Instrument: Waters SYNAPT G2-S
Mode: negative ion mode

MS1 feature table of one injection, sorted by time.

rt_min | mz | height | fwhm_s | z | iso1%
0.32 | 240.115 | 1.6e2 | 35 | - | -
0.32 | 131.041 | 1.3e2 | 20 | - | -
0.37 | 365.359 | 1.7e2 | 81 | - | -
0.37 | 145.045 | 1.5e2 | 67 | - | -
0.37 | 502.471 | 1.1e2 | 26 | - | -
0.37 | 485.432 | 8.5e1 | 32 | - | -
0.42 | 152.099 | 1.7e2 | 29 | - | -
0.47 | 182.948 | 2.6e2 | 81 | - | -
0.47 | 211.117 | 1.7e2 | 26 | - | -
0.47 | 161.044 | 1.7e2 | 35 | - | -
0.47 | 298.061 | 1.2e2 | 23 | - | -
0.55 | 221.239 | 1.6e2 | 61 | - | -
0.55 | 565.495 | 1.6e2 | 81 | - | -
0.60 | 342.314 | 2.2e2 | 29 | - | -
0.60 | 397.291 | 1.6e2 | 23 | - | -
0.60 | 217.193 | 1.6e2 | 34 | - | -
0.60 | 207.149 | 1.3e2 | 15 | - | -
0.60 | 197.105 | 1.2e2 | 23 | - | -
0.60 | 585.541 | 1.2e2 | 47 | - | -
0.65 | 297.125 | 1.6e2 | 26 | - | -
0.65 | 180.885 | 1.2e2 | 26 | - | -
0.65 | 254.137 | 1.1e2 | 12 | - | -
0.65 | 237.167 | 1.1e2 | 18 | - | -
0.70 | 1063.929 | 2.0e2 | 107 | - | -
0.70 | 423.298 | 1.4e2 | 46 | - | -
0.70 | 237.021 | 1.3e2 | 49 | - | -
0.70 | 379.300 | 1.1e2 | 26 | - | -
0.70 | 308.265 | 1.0e2 | 12 | - | -
0.75 | 197.062 | 1.2e2 | 44 | - | -
0.75 | 295.260 | 1.0e2 | 55 | - | -
0.81 | 176.889 | 1.7e2 | 26 | - | -
0.81 | 158.959 | 1.3e2 | 43 | - | -
0.81 | 219.187 | 1.2e2 | 32 | - | -
0.81 | 384.290 | 8.9e1 | 20 | - | -
0.86 | 151.104 | 1.7e2 | 121 | - | -
0.86 | 266.093 | 1.5e2 | 49 | - | -
0.86 | 325.105 | 1.3e2 | 29 | - | -
0.86 | 411.297 | 1.2e2 | 44 | - | -
0.86 | 443.447 | 1.2e2 | 29 | - | -
0.86 | 269.237 | 1.1e2 | 21 | - | -
0.91 | 328.300 | 2.3e2 | 26 | - | -
0.91 | 171.173 | 1.8e2 | 35 | - | -
0.91 | 387.414 | 1.8e2 | 38 | - | -
0.91 | 327.376 | 1.6e2 | 40 | - | -
0.91 | 295.287 | 1.6e2 | 29 | - | -
0.91 | 186.998 | 1.4e2 | 29 | - | -
0.91 | 346.174 | 1.1e2 | 26 | - | -
0.91 | 301.178 | 8.9e1 | 49 | - | -
0.96 | 571.522 | 1.6e2 | 46 | - | -
0.96 | 180.986 | 1.5e2 | 119 | - | -
0.96 | 437.338 | 1.4e2 | 116 | - | -
0.96 | 225.163 | 1.3e2 | 23 | - | -
0.96 | 431.323 | 1.3e2 | 29 | - | -
0.96 | 313.311 | 9.4e1 | 20 | - | -
0.96 | 377.292 | 8.8e1 | 26 | - | -
1.04 | 239.120 | 1.9e2 | 17 | - | -
1.04 | 250.238 | 1.6e2 | 69 | - | -
1.04 | 263.175 | 1.4e2 | 23 | - | -
1.04 | 515.491 | 1.3e2 | 26 | - | -
1.04 | 211.032 | 1.3e2 | 26 | - | -
1.04 | 286.245 | 1.2e2 | 17 | - | -
1.04 | 180.995 | 1.1e2 | 32 | - | -
1.04 | 224.070 | 1.0e2 | 23 | - | -
1.09 | 941.910 | 2.3e2 | 26 | - | -
1.09 | 398.363 | 1.4e2 | 46 | - | -
1.09 | 209.129 | 1.3e2 | 55 | - | -
1.09 | 261.163 | 1.2e2 | 29 | - | -
1.09 | 585.541 | 1.2e2 | 47 | - | -
1.14 | 160.047 | 1.8e2 | 29 | - | -
1.14 | 210.124 | 1.6e2 | 26 | - | -
1.14 | 254.135 | 1.4e2 | 35 | - | -
1.14 | 281.204 | 1.3e2 | 41 | - | -
1.14 | 229.230 | 1.3e2 | 64 | - | -
1.14 | 338.237 | 1.1e2 | 29 | - | -
1.14 | 154.079 | 1.1e2 | 17 | - | -
1.19 | 264.094 | 1.4e2 | 38 | - | -
1.19 | 353.260 | 1.4e2 | 29 | - | -
1.19 | 298.061 | 1.3e2 | 47 | - | -
1.24 | 323.278 | 2.2e2 | 134 | - | -
1.24 | 275.192 | 1.9e2 | 38 | - | -
1.24 | 267.254 | 1.8e2 | 52 | - | -
1.24 | 473.457 | 1.8e2 | 81 | - | -
1.24 | 197.096 | 1.4e2 | 81 | - | -
1.24 | 235.152 | 1.3e2 | 32 | - | -
1.24 | 147.047 | 1.2e2 | 32 | - | -
1.24 | 354.181 | 1.0e2 | 43 | - | -
1.24 | 237.132 | 1.0e2 | 26 | - | -
1.29 | 160.044 | 1.8e2 | 111 | - | -
1.29 | 154.039 | 1.6e2 | 63 | - | -
1.29 | 116.974 | 1.5e2 | 110 | - | -
1.29 | 342.314 | 1.5e2 | 26 | - | -
1.29 | 225.199 | 1.4e2 | 61 | - | -
1.29 | 1031.860 | 1.3e2 | 69 | - | -
1.29 | 612.500 | 1.3e2 | 37 | - | -
1.29 | 333.247 | 1.3e2 | 18 | - | -
1.29 | 161.042 | 1.2e2 | 18 | - | -
1.29 | 131.040 | 1.1e2 | 15 | - | -
1.29 | 206.127 | 1.1e2 | 29 | - | -
1.34 | 219.068 | 2.6e2 | 29 | - | -
1.34 | 265.207 | 1.7e2 | 43 | - | -
1.34 | 153.043 | 1.6e2 | 102 | - | -
1.34 | 405.326 | 1.1e2 | 26 | - | -
1.34 | 246.074 | 1.0e2 | 29 | - | -
1.39 | 156.942 | 1.4e2 | 90 | - | -
1.39 | 135.105 | 1.3e2 | 41 | - | -
1.39 | 409.322 | 1.2e2 | 38 | - | -
1.39 | 156.960 | 1.1e2 | 35 | - | -
1.44 | 171.173 | 1.9e2 | 23 | - | -
1.44 | 239.156 | 1.7e2 | 134 | - | -
1.44 | 201.192 | 1.6e2 | 72 | - | -
1.44 | 381.300 | 1.5e2 | 35 | - | -
1.44 | 237.021 | 1.2e2 | 61 | - | -
1.52 | 267.294 | 1.3e2 | 95 | - | -
1.52 | 275.265 | 1.0e2 | 26 | - | -
1.57 | 186.188 | 2.1e2 | 79 | - | -
1.57 | 241.235 | 1.7e2 | 99 | - | -
1.57 | 349.323 | 1.7e2 | 151 | - | -
1.57 | 251.188 | 1.6e2 | 75 | - | -
1.57 | 230.039 | 1.3e2 | 24 | - | -
1.57 | 327.371 | 1.3e2 | 29 | - | -
1.57 | 209.185 | 1.0e2 | 17 | - | -
1.62 | 162.962 | 2.1e2 | 108 | - | -
1.62 | 216.128 | 1.8e2 | 18 | - | -
1.62 | 343.328 | 1.8e2 | 119 | - | -
1.62 | 181.079 | 1.7e2 | 76 | - | -
1.62 | 101.982 | 1.6e2 | 90 | - | -
1.62 | 214.134 | 1.5e2 | 43 | - | -
1.62 | 323.302 | 1.5e2 | 55 | - | -
1.62 | 177.025 | 1.5e2 | 35 | - | -
1.62 | 323.265 | 1.0e2 | 32 | - | -
1.67 | 323.331 | 1.7e2 | 29 | - | -
1.67 | 223.116 | 1.6e2 | 41 | - | -
1.67 | 311.038 | 1.6e2 | 67 | - | -
1.67 | 485.431 | 1.4e2 | 29 | - | -
1.67 | 441.444 | 1.4e2 | 32 | - | -
1.67 | 173.189 | 1.2e2 | 47 | - | -
1.67 | 179.108 | 1.1e2 | 32 | - | -
1.67 | 295.285 | 1.0e2 | 26 | - | -
1.67 | 477.473 | 9.4e1 | 18 | - | -
1.72 | 350.244 | 2.2e2 | 116 | - | -
1.72 | 179.110 | 1.9e2 | 96 | - | -
1.72 | 87.030 | 1.0e2 | 41 | - | -
1.72 | 353.284 | 1.0e2 | 26 | - | -
1.77 | 188.009 | 2.0e2 | 35 | - | -
1.77 | 554.431 | 1.8e2 | 111 | - | -
1.77 | 451.358 | 1.3e2 | 76 | - | -
1.77 | 299.064 | 1.3e2 | 35 | - | -
1.77 | 202.073 | 1.3e2 | 38 | - | -
1.77 | 197.062 | 1.2e2 | 75 | - | -
1.77 | 179.074 | 1.1e2 | 38 | - | -
1.82 | 205.049 | 1.8e2 | 29 | - | -
1.82 | 161.044 | 1.5e2 | 32 | - | -
1.82 | 145.113 | 1.4e2 | 35 | - | -
1.82 | 212.964 | 1.1e2 | 23 | - | -
1.87 | 194.124 | 2.6e2 | 140 | - | -
1.87 | 267.256 | 2.2e2 | 70 | - | -
1.87 | 313.280 | 2.2e2 | 18 | - | -
1.87 | 391.382 | 2.1e2 | 137 | - | -
1.87 | 461.306 | 1.8e2 | 110 | - | -
1.87 | 220.109 | 1.8e2 | 23 | - | -
1.87 | 485.501 | 1.6e2 | 87 | - | -
1.87 | 206.090 | 1.4e2 | 26 | - | -
1.87 | 208.107 | 1.3e2 | 81 | - | -
1.87 | 209.129 | 1.2e2 | 20 | - | -
1.92 | 217.194 | 2.0e2 | 96 | - | -
1.92 | 1031.857 | 1.8e2 | 32 | - | -
1.92 | 344.252 | 1.5e2 | 44 | - | -
1.92 | 1018.942 | 1.5e2 | 44 | - | -
1.92 | 297.127 | 1.4e2 | 32 | - | -
1.92 | 474.462 | 1.0e2 | 35 | - | -
2.00 | 311.330 | 1.8e2 | 29 | - | -
2.00 | 544.482 | 1.8e2 | 49 | - | -
2.00 | 327.329 | 1.7e2 | 23 | - | -
2.00 | 237.168 | 1.6e2 | 37 | - | -
2.00 | 336.344 | 1.6e2 | 43 | - | -
2.00 | 179.955 | 1.6e2 | 32 | - | -
2.00 | 293.317 | 1.3e2 | 23 | - | -
2.00 | 409.319 | 1.2e2 | 58 | - | -
2.05 | 221.239 | 1.9e2 | 79 | - | -
2.05 | 210.122 | 1.9e2 | 49 | - | -
2.05 | 238.161 | 1.8e2 | 38 | - | -
2.05 | 185.192 | 1.6e2 | 29 | - | -
2.05 | 371.368 | 1.5e2 | 55 | - | -
2.05 | 269.237 | 1.1e2 | 23 | - | -
2.10 | 249.207 | 1.8e2 | 17 | - | -
2.10 | 337.298 | 1.7e2 | 44 | - | -
2.10 | 176.889 | 1.7e2 | 32 | - | -
2.10 | 299.293 | 1.4e2 | 41 | - | -
2.10 | 323.238 | 1.4e2 | 21 | - | -
2.10 | 323.272 | 1.4e2 | 20 | - | -
2.10 | 395.392 | 1.3e2 | 41 | - | -
2.10 | 209.236 | 9.3e1 | 29 | - | -
2.15 | 395.377 | 2.5e2 | 67 | - | -
2.15 | 199.104 | 1.7e2 | 142 | - | -
2.15 | 387.415 | 1.6e2 | 96 | - | -
2.15 | 357.284 | 1.5e2 | 72 | - | -
2.15 | 742.714 | 1.0e2 | 29 | - | -
2.15 | 233.978 | 9.8e1 | 18 | - | -
2.20 | 205.050 | 2.6e2 | 73 | - | -
2.20 | 425.396 | 1.9e2 | 134 | - | -
